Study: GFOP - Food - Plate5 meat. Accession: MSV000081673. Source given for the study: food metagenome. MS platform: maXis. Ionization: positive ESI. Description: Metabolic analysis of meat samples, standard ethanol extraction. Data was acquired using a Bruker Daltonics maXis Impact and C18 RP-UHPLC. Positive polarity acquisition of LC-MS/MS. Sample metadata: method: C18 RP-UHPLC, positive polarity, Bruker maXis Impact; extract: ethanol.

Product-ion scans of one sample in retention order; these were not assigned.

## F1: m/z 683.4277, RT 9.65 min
mass/charge:
95.085 133.085 183.174 184.073 199.165 227.201 228.204 255.233 364.355 381.387 382.385 645.630 646.630 683.426
INTENSITY:
2 3 2 2 2 34 6 2 3 11 5 14 5 100

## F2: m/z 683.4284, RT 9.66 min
mass/charge:
183.173 199.166 227.201 228.203 364.358 381.385 382.385 645.631 646.636 647.643 683.425
INTENSITY:
2 2 37 6 2 13 2 9 4 2 100

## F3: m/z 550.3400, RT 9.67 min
mass/charge:
171.137 184.075 199.168 227.199 255.188 255.232 547.469 550.338
INTENSITY:
12 4 6 6 4 15 4 100

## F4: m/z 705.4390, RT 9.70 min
mass/charge:
184.074 185.076 227.200 705.440
INTENSITY:
100 6 7 19

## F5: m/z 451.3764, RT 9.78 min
mass/charge:
451.376
INTENSITY:
100

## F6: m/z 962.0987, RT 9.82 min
mass/charge:
89.060 133.086 177.111 227.201 228.204 255.232 256.236 525.289 959.118 959.623 960.117 962.100
INTENSITY:
2 5 2 36 6 38 7 2 4 5 3 100

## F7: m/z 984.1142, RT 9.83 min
mass/charge:
133.086 177.112 199.168 227.201 228.206 255.232 256.234 283.264 525.285 896.057 981.135 981.634 982.131 984.112
INTENSITY:
5 2 3 33 5 40 6 3 2 3 4 7 4 100

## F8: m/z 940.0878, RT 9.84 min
mass/charge:
133.086 177.113 199.169 227.201 228.204 255.232 256.235 283.263 481.262 525.288 937.110 937.604 938.106 940.087
INTENSITY:
4 2 2 34 6 37 7 2 2 2 3 5 3 100

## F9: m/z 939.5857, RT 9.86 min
mass/charge:
133.087 199.169 227.201 228.205 255.232 256.236 283.261 937.103 937.603 939.585
INTENSITY:
4 2 36 6 36 8 2 3 4 100

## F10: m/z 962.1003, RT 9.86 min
mass/charge:
133.086 199.169 227.201 228.203 255.232 256.236 283.263 874.048 874.543 895.563 959.126 959.621 960.127 962.101
INTENSITY:
6 2 31 4 34 5 5 2 2 2 3 5 4 100

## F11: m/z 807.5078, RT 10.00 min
mass/charge:
146.982 184.074 185.077 227.201 228.204 255.232 256.235 621.485 622.489 745.476 746.481 804.550 805.551 807.506
INTENSITY:
6 65 3 25 4 26 5 9 5 7 4 10 6 100

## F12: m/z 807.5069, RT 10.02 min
mass/charge:
146.982 184.073 185.077 227.200 255.232 256.236 621.485 622.490 745.477 804.551 805.552 807.507
INTENSITY:
6 100 5 22 24 4 10 4 7 9 6 99

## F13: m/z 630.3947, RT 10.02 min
mass/charge:
199.170 200.174 227.201 228.204 255.230 630.395
INTENSITY:
9 2 54 9 5 100

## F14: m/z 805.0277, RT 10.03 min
mass/charge:
133.086 146.983 184.073 227.201 228.206 255.232 256.235 283.264 599.505 621.486 622.489 745.477 746.482
INTENSITY:
4 8 100 30 5 37 7 4 4 18 7 13 7

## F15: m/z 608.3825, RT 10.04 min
mass/charge:
199.169 227.201 228.205 255.233 608.382
INTENSITY:
2 31 5 3 100

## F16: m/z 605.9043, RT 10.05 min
mass/charge:
95.085 199.168 227.202 228.206 255.234
INTENSITY:
4 22 100 14 18

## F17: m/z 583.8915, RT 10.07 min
mass/charge:
199.169 227.201 228.204 255.231
INTENSITY:
11 100 17 8

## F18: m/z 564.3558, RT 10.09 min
mass/charge:
227.201 228.204 282.280 564.355
INTENSITY:
22 4 1 100

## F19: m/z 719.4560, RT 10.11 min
mass/charge:
184.074 185.077 227.201 255.232 719.455
INTENSITY:
100 7 6 5 30

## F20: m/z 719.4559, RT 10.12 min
mass/charge:
184.073 185.076 719.455
INTENSITY:
100 6 30

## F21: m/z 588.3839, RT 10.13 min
mass/charge:
199.169 227.201 228.204 229.209 255.234 558.019 559.023 586.049 586.371 586.871 588.385
INTENSITY:
3 35 4 3 3 4 3 2 47 26 100

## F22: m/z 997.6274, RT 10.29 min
mass/charge:
133.085 177.111 227.200 228.205 255.233 256.235 283.264 284.264 311.297 569.320 987.139 995.144 995.646 997.627
INTENSITY:
5 2 29 7 24 4 31 6 3 2 3 7 7 100

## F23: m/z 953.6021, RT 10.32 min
mass/charge:
133.085 177.112 184.073 199.170 227.201 228.206 255.232 256.235 283.263 284.268 942.614 951.122 951.623 953.600
INTENSITY:
3 2 2 2 24 4 22 4 26 6 1 5 6 100

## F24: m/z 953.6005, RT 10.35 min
mass/charge:
133.086 177.112 227.201 228.204 255.232 256.236 283.264 284.267 311.297 525.289 942.608 951.125 951.620 953.601
INTENSITY:
4 2 27 4 18 3 30 5 3 2 2 4 5 100

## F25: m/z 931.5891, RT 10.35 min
mass/charge:
133.085 183.174 184.074 199.168 227.202 228.203 255.232 256.235 283.263 284.267 393.212 929.114 929.612 931.587
INTENSITY:
3 1 2 2 26 4 20 5 27 6 2 4 6 100

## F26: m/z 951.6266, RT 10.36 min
mass/charge:
89.059 133.085 177.112 199.169 227.202 228.205 255.232 256.233 283.263 284.265 311.295 481.267 525.288 951.621
INTENSITY:
6 15 10 11 94 10 49 10 100 15 11 4 5 14

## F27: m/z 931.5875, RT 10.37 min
mass/charge:
133.086 177.114 184.073 199.169 227.200 228.205 255.233 256.237 283.264 284.269 311.297 929.115 929.611 931.588
INTENSITY:
4 1 2 3 26 5 16 3 28 6 2 5 3 100

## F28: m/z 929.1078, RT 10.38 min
mass/charge:
133.086 177.112 184.073 199.168 227.201 228.204 255.231 256.234 283.263 284.268 311.293 569.314 758.576 929.107
INTENSITY:
16 6 29 12 94 18 62 8 100 19 10 6 9 10

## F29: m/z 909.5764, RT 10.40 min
mass/charge:
133.084 183.175 199.170 227.201 228.203 255.232 256.234 283.263 284.266 311.297 481.263 907.094 907.593 909.575
INTENSITY:
3 2 2 22 4 16 3 24 4 3 2 3 3 100

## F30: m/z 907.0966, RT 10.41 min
mass/charge:
89.060 133.085 177.112 183.175 199.169 227.201 228.205 255.232 256.236 283.264 284.267 311.296 481.259 907.095
INTENSITY:
7 14 9 6 16 97 14 57 8 100 20 14 5 10

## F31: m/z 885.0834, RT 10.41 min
mass/charge:
133.085 177.114 184.075 199.169 227.202 228.206 255.233 256.236 283.263 284.266 305.980 311.294 481.262 885.084
INTENSITY:
12 5 5 6 87 17 59 9 100 19 5 8 5 8

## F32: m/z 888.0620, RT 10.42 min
mass/charge:
133.086 177.114 199.170 227.201 228.203 255.233 256.234 283.264 284.267 311.296 587.546 885.083 885.581 888.063
INTENSITY:
3 2 3 24 4 13 2 24 6 2 2 2 3 100

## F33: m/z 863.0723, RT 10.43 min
mass/charge:
89.059 133.086 177.113 184.074 199.167 227.201 228.204 255.233 256.236 283.263 284.266 287.149 311.296 863.071
INTENSITY:
4 9 5 8 7 83 14 60 11 100 24 4 10 7

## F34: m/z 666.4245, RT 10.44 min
mass/charge:
109.102 199.170 227.201 228.203 255.233 256.235 283.262 284.270 663.426 666.423
INTENSITY:
1 2 18 2 24 5 3 2 1 100

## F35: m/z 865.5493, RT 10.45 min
mass/charge:
133.085 184.074 199.169 227.201 228.204 255.232 256.234 283.264 284.267 311.295 437.236 481.264 863.574 865.548
INTENSITY:
2 5 2 20 4 14 3 24 6 3 1 1 1 100

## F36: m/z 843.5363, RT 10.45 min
mass/charge:
133.085 183.175 184.074 199.168 227.201 228.203 255.232 256.235 283.264 284.267 311.296 393.211 841.559 843.536
INTENSITY:
1 1 4 1 17 3 13 3 22 6 1 1 2 100

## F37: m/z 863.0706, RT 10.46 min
mass/charge:
89.059 133.085 177.113 184.073 199.170 227.201 228.206 255.232 256.237 283.264 284.267 311.296 437.234 481.265
INTENSITY:
6 12 7 16 14 95 13 60 13 100 20 17 6 6

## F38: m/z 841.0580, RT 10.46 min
mass/charge:
109.103 133.086 183.175 184.074 199.170 227.201 228.204 255.232 256.236 283.263 284.268 311.299 833.045 838.630
INTENSITY:
4 9 5 43 8 94 11 72 10 100 23 8 4 5

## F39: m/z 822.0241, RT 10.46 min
mass/charge:
95.086 133.085 183.174 184.074 185.078 227.201 228.204 255.232 256.236 283.264 284.269 819.505 820.015 822.025
INTENSITY:
1 2 2 28 2 20 3 15 3 23 5 2 1 100

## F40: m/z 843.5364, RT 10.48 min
mass/charge:
133.085 177.114 183.176 184.073 199.169 227.201 228.204 255.233 256.237 283.264 284.268 311.296 841.550 843.536
INTENSITY:
2 1 1 4 2 20 2 13 3 19 5 3 1 100

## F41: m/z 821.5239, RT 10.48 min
mass/charge:
109.103 184.073 185.076 199.170 227.201 228.204 255.232 256.237 283.264 284.269 311.296 481.260 819.519 821.523
INTENSITY:
1 23 2 1 19 3 12 2 20 5 2 1 1 100

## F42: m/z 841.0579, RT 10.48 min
mass/charge:
89.060 133.086 183.176 184.074 199.170 227.200 228.204 239.237 255.232 256.235 283.264 284.268 311.293 619.404
INTENSITY:
5 13 4 44 11 81 16 5 48 11 100 22 16 5

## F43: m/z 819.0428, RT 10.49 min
mass/charge:
133.084 183.177 184.073 185.075 199.171 227.201 228.206 239.237 255.232 256.238 283.263 284.265 311.292 437.236
INTENSITY:
6 5 100 6 8 82 13 5 52 12 69 16 8 4

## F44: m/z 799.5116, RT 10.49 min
mass/charge:
133.085 183.173 184.073 185.075 227.200 228.203 239.236 255.232 256.234 283.264 284.266 796.524 796.602 799.510
INTENSITY:
2 1 34 2 16 4 1 14 3 19 4 1 2 100

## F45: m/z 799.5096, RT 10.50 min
mass/charge:
184.073 185.078 199.170 227.201 228.205 239.238 255.233 256.235 283.262 284.266 311.296 797.521 797.612 799.510
INTENSITY:
29 2 2 17 2 2 14 3 20 4 2 2 2 100

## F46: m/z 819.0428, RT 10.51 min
mass/charge:
133.085 184.074 185.076 199.169 227.200 228.204 255.233 256.236 283.263 284.266 311.296 437.239
INTENSITY:
6 100 6 11 62 7 37 7 76 16 13 5

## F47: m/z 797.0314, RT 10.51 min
mass/charge:
133.085 146.981 184.073 185.078 199.169 227.200 228.205 255.233 256.234 283.264 284.267 311.293 653.550 654.551
INTENSITY:
6 5 100 8 8 52 9 33 8 58 13 7 18 10

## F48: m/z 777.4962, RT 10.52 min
mass/charge:
146.982 184.073 185.076 227.201 255.233 283.263 575.504 576.507 597.485 598.489 721.477 722.482 774.600 777.497
INTENSITY:
63 100 6 15 11 16 28 8 59 16 59 19 6 82

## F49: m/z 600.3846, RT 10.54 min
mass/charge:
199.169 227.202 255.209 255.235 256.238 283.260 600.383
INTENSITY:
3 10 2 10 2 3 100

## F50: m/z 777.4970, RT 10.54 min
mass/charge:
146.982 184.073 185.077 227.201 255.231 283.264 575.503 576.508 597.486 598.490 721.478 722.481 774.604 777.495
INTENSITY:
67 97 6 13 9 15 29 8 53 16 58 19 7 100

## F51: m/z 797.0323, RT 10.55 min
mass/charge:
146.982 184.073 185.076 199.170 227.201 228.205 255.234 283.262 284.267 311.294 653.552 654.556
INTENSITY:
4 100 8 9 39 5 21 36 8 8 20 12

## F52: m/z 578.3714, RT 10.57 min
mass/charge:
227.203 255.230 296.254 310.312 311.319 516.556 578.372
INTENSITY:
7 4 3 5 3 4 100

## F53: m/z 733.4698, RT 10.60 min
mass/charge:
184.073 185.077 227.202 283.263 339.289 733.471
INTENSITY:
100 6 4 8 5 58

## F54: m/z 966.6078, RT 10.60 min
mass/charge:
171.139 172.142 183.173 199.169 227.201 228.204 255.233 964.127 964.631 966.607
INTENSITY:
26 4 4 9 55 11 3 7 5 100

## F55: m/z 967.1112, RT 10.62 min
mass/charge:
171.139 172.139 183.173 199.169 227.201 228.203 255.231 964.127 964.631 965.129 967.109
INTENSITY:
28 2 2 6 48 9 3 5 6 4 100

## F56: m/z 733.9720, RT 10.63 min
mass/charge:
184.074 185.076 283.263 339.290 733.969
INTENSITY:
100 6 5 7 31

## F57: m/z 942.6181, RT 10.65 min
mass/charge:
171.138 172.142 183.175 199.170 227.201 228.205 255.230 639.564 942.614
INTENSITY:
50 8 6 12 100 17 8 4 10

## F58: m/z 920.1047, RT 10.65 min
mass/charge:
171.138 172.142 183.174 199.169 227.201 228.204 255.232 920.103
INTENSITY:
49 6 5 12 100 17 7 9

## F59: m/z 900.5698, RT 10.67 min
mass/charge:
133.087 171.138 172.143 183.175 184.074 199.168 227.201 228.205 898.075 898.594 900.570
INTENSITY:
2 17 3 3 3 6 44 8 3 3 100

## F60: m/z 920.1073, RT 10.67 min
mass/charge:
133.088 171.138 172.141 183.174 184.073 199.170 227.201 228.203 255.231 920.103
INTENSITY:
5 46 4 6 5 13 100 16 8 8

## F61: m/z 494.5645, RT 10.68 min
mass/charge:
187.035 242.246 256.266 270.280 284.294 336.802 381.798 453.334 492.550 494.562
INTENSITY:
6 4 2 3 2 2 2 3 5 100

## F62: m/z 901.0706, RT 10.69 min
mass/charge:
171.138 172.142 183.175 184.072 199.171 227.201 228.206 255.234 898.099 898.589 901.071
INTENSITY:
16 2 3 3 6 38 6 2 2 3 100

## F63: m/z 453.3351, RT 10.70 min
mass/charge:
187.038 188.041 453.331
INTENSITY:
100 25 36

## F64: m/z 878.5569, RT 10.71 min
mass/charge:
127.111 171.138 183.175 184.074 199.169 227.201 228.205 255.231 305.982 575.506 874.605 875.111 876.577 878.557
INTENSITY:
3 20 2 2 6 38 6 2 17 3 3 3 4 100

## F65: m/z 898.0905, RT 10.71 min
mass/charge:
171.138 172.142 183.175 184.072 199.169 227.201 228.206 255.230 894.723 895.739 898.091
INTENSITY:
44 6 4 5 11 100 20 9 4 12 5

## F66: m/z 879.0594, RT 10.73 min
mass/charge:
171.138 172.143 183.174 184.075 199.168 227.202 228.205 305.981 306.981 575.503 576.513 876.567 879.059
INTENSITY:
17 2 4 2 6 37 5 19 3 3 2 3 100

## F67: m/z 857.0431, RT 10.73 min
mass/charge:
95.086 171.138 172.144 183.173 184.073 199.170 227.201 228.204 255.232 283.998 478.332 575.501 854.560 857.045
INTENSITY:
2 16 3 1 2 5 33 6 2 2 2 2 2 100

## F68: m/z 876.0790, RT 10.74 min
mass/charge:
171.138 172.143 183.174 184.073 199.170 227.201 228.203 255.234 283.998 305.980 575.505 873.602 874.103 876.082
INTENSITY:
49 8 10 13 19 100 15 6 8 34 11 53 56 6

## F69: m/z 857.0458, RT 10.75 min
mass/charge:
171.138 172.140 183.175 184.073 199.171 227.201 228.204 255.232 284.000 575.506 854.579 855.066 857.044
INTENSITY:
13 2 2 2 5 33 5 3 2 2 2 1 100

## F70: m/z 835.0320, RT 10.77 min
mass/charge:
87.045 146.982 171.138 183.175 184.074 199.169 227.200 228.204 417.249 475.292 478.328 575.505 780.553 835.031
INTENSITY:
2 2 14 4 15 5 34 4 2 3 2 2 2 100

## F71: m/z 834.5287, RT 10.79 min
mass/charge:
171.138 172.142 183.173 184.073 199.169 227.200 228.204 255.231 359.209 475.295 653.551 780.549 832.051 834.532
INTENSITY:
17 2 2 13 4 33 4 4 1 2 1 2 2 100

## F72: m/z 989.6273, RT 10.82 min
mass/charge:
133.086 227.202 228.202 255.231 283.265 284.269 311.295 312.299 902.082 902.593 987.154 987.657 988.106 989.628
INTENSITY:
4 24 3 9 7 2 25 6 4 2 6 7 2 100

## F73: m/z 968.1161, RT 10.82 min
mass/charge:
133.084 227.200 228.206 255.234 283.263 284.272 311.295 312.300 481.264 956.631 965.138 965.640 966.119 968.118
INTENSITY:
3 18 4 12 9 2 19 4 2 2 3 6 3 100

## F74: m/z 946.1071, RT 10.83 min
mass/charge:
133.085 177.113 227.200 228.205 255.232 283.263 284.265 311.295 312.300 780.547 943.122 943.615 944.110 946.104
INTENSITY:
2 2 14 4 9 8 2 17 5 3 3 3 2 100

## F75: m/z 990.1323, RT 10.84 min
mass/charge:
133.086 177.113 227.201 228.204 255.232 283.263 311.295 312.299 902.081 902.580 987.150 987.647 988.151 990.131
INTENSITY:
3 2 22 4 7 8 26 5 7 8 4 5 3 100

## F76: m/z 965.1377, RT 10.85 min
mass/charge:
133.087 227.201 228.204 255.231 283.263 311.294 312.298 481.262 525.288 879.566 880.069 880.569 881.072 965.134
INTENSITY:
12 85 15 26 31 100 21 7 7 22 22 16 8 11

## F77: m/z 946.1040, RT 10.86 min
mass/charge:
89.061 133.086 227.201 228.205 255.233 256.234 283.264 284.267 311.294 312.300 780.547 943.118 943.617 946.104
INTENSITY:
1 3 19 4 7 1 7 2 19 5 2 2 2 100

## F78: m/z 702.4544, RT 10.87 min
mass/charge:
184.074 227.201 283.263 284.259 311.291 337.273 338.280 699.482 702.451
INTENSITY:
17 10 22 5 6 13 7 5 100

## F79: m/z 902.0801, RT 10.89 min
mass/charge:
133.086 227.201 228.205 255.232 256.237 283.263 284.268 311.295 312.299 890.594 899.100 899.604 900.578 902.080
INTENSITY:
2 14 3 6 2 8 1 16 4 1 2 3 1 100

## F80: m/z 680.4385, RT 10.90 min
mass/charge:
227.199 228.201 255.230 283.264 284.267 311.291 677.467 678.387 680.439
INTENSITY:
15 5 5 22 3 3 3 2 100

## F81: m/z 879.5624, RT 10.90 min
mass/charge:
133.085 227.201 228.203 255.231 283.263 284.269 305.982 306.974 311.294 312.298 877.096 877.563 878.042 879.565
INTENSITY:
1 15 3 7 8 2 9 1 17 4 2 2 2 100

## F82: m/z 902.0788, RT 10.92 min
mass/charge:
133.085 177.113 227.201 228.205 255.231 256.236 283.263 284.266 311.296 312.298 481.260 899.106 899.587 902.079
INTENSITY:
2 1 15 3 6 1 6 2 16 5 1 1 1 100

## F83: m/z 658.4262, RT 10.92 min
mass/charge:
227.199 228.206 255.231 283.263 284.268 658.425
INTENSITY:
11 3 6 11 3 100

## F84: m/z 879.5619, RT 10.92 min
mass/charge:
133.087 183.176 227.201 228.204 255.232 256.235 283.262 305.981 306.983 311.295 312.299 877.083 877.588 879.564
INTENSITY:
2 1 15 2 5 1 6 7 1 16 3 1 1 100

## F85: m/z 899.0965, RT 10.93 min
mass/charge:
133.086 227.202 228.203 255.233 283.262 311.295 312.298 525.290 813.523 814.025 814.525 815.022 895.723 896.739
INTENSITY:
14 100 18 30 26 99 29 8 23 23 11 8 13 13

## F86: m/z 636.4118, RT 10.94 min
mass/charge:
83.085 227.200 228.206 250.253 255.232 256.239 262.253 264.265 268.300 283.262 284.268 618.654 633.516 636.413
INTENSITY:
1 8 2 1 6 1 3 1 3 8 3 1 1 100

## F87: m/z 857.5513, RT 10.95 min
mass/charge:
89.059 133.086 177.113 227.200 228.204 255.230 256.234 283.263 284.265 311.295 312.298 855.073 855.580 857.550
INTENSITY:
1 2 1 13 2 5 1 4 1 18 4 1 1 100

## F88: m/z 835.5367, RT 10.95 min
mass/charge:
184.074 227.201 228.205 255.232 256.236 283.264 305.161 311.294 312.297 437.237 780.552 833.065 833.536 835.538
INTENSITY:
4 11 2 8 1 7 1 13 3 1 1 1 1 100

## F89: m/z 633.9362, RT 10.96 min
mass/charge:
199.170 227.201 228.203 250.255 255.231 262.251 268.298 280.260 283.265 311.299 585.539 630.579 631.538 631.584
INTENSITY:
15 100 21 15 22 43 28 19 76 15 19 22 36 20

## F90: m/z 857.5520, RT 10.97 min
mass/charge:
133.086 184.071 227.201 228.204 255.233 256.232 283.264 284.267 311.295 312.297 393.211 437.237 770.002 857.551
INTENSITY:
1 1 12 3 5 1 4 1 16 3 1 1 1 100

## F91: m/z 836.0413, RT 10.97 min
mass/charge:
133.085 184.075 227.201 228.204 255.231 256.235 283.263 284.267 311.295 312.298 575.503 780.559 834.034 836.040
INTENSITY:
1 3 14 2 7 2 4 1 15 3 1 1 1 100
